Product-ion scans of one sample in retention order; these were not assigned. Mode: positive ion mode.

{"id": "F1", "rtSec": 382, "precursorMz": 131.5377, "peak_mz": [69.072, 79.001, 86.099, 88.007, 97.012, 115.968], "intensity": [0.06, 0.04, 1.00, 0.54, 0.28, 0.11]}

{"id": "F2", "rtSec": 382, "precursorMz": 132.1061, "peak_mz": [69.072, 86.099, 88.007, 89.005, 97.012, 98.010, 115.968, 117.963], "intensity": [0.04, 1.00, 0.36, 0.27, 0.23, 0.12, 0.07, 0.05]}

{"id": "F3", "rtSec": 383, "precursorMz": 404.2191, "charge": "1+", "peak_mz": [69.036, 83.051, 85.031, 93.073, 105.073, 121.068, 129.058, 147.070], "intensity": [0.13, 0.06, 0.04, 0.17, 1.00, 0.39, 0.05, 0.06]}

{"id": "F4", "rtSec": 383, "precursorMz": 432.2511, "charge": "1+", "peak_mz": [69.036, 93.073, 105.073, 121.069, 267.131, 387.190], "intensity": [0.07, 0.13, 1.00, 0.22, 0.05, 0.08]}

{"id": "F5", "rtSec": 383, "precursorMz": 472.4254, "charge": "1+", "peak_mz": [81.072, 83.088, 95.089, 166.164, 198.191, 212.171, 215.218, 409.354, 410.337, 427.366], "intensity": [0.11, 0.13, 0.11, 0.20, 1.00, 0.24, 0.12, 0.28, 0.19, 0.88]}

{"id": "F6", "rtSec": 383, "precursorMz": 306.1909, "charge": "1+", "peak_mz": [122.076, 123.084, 126.107, 150.072, 151.080, 162.072, 191.112, 270.171, 288.180, 306.192], "intensity": [0.07, 0.08, 0.09, 0.17, 1.00, 0.10, 0.15, 0.06, 0.11, 0.53]}

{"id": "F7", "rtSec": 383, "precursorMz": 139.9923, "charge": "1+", "peak_mz": [57.937, 58.067, 70.067, 83.063, 99.072, 116.976], "intensity": [0.34, 0.28, 0.08, 0.08, 0.06, 1.00]}

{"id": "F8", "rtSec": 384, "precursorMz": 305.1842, "peak_mz": [123.084, 135.085, 151.080, 177.096, 189.097, 191.112, 259.177, 269.162, 287.174, 305.183], "intensity": [0.10, 0.16, 1.00, 0.24, 0.36, 0.59, 0.09, 0.09, 0.18, 0.14]}

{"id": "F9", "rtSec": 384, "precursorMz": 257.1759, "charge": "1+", "peak_mz": [55.056, 57.072, 69.072, 71.088, 83.088, 95.088, 97.104, 111.120, 212.153, 257.176], "intensity": [0.84, 0.25, 0.77, 0.21, 0.88, 0.26, 1.00, 0.23, 0.41, 0.24]}

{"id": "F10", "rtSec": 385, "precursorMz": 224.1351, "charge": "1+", "peak_mz": [58.067, 60.083, 79.057, 91.057, 93.073, 113.967, 121.068, 159.974, 165.060, 224.135], "intensity": [0.14, 0.09, 0.24, 0.19, 0.67, 0.12, 0.23, 0.11, 0.36, 1.00]}

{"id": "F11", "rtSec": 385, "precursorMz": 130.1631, "peak_mz": [57.072, 74.026, 74.099, 78.001, 84.083, 87.007, 88.115, 96.012, 113.967, 130.163], "intensity": [0.08, 0.08, 0.11, 0.06, 0.02, 0.25, 0.43, 0.03, 0.05, 1.00]}

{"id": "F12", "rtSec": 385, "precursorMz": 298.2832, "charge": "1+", "peak_mz": [55.056, 56.051, 67.056, 69.072, 79.057, 81.072, 82.068, 95.088, 250.260, 280.272], "intensity": [0.11, 0.16, 0.14, 0.09, 0.07, 0.10, 0.06, 0.11, 0.08, 1.00]}

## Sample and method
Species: Mus musculus
MS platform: Q Exactive
Project: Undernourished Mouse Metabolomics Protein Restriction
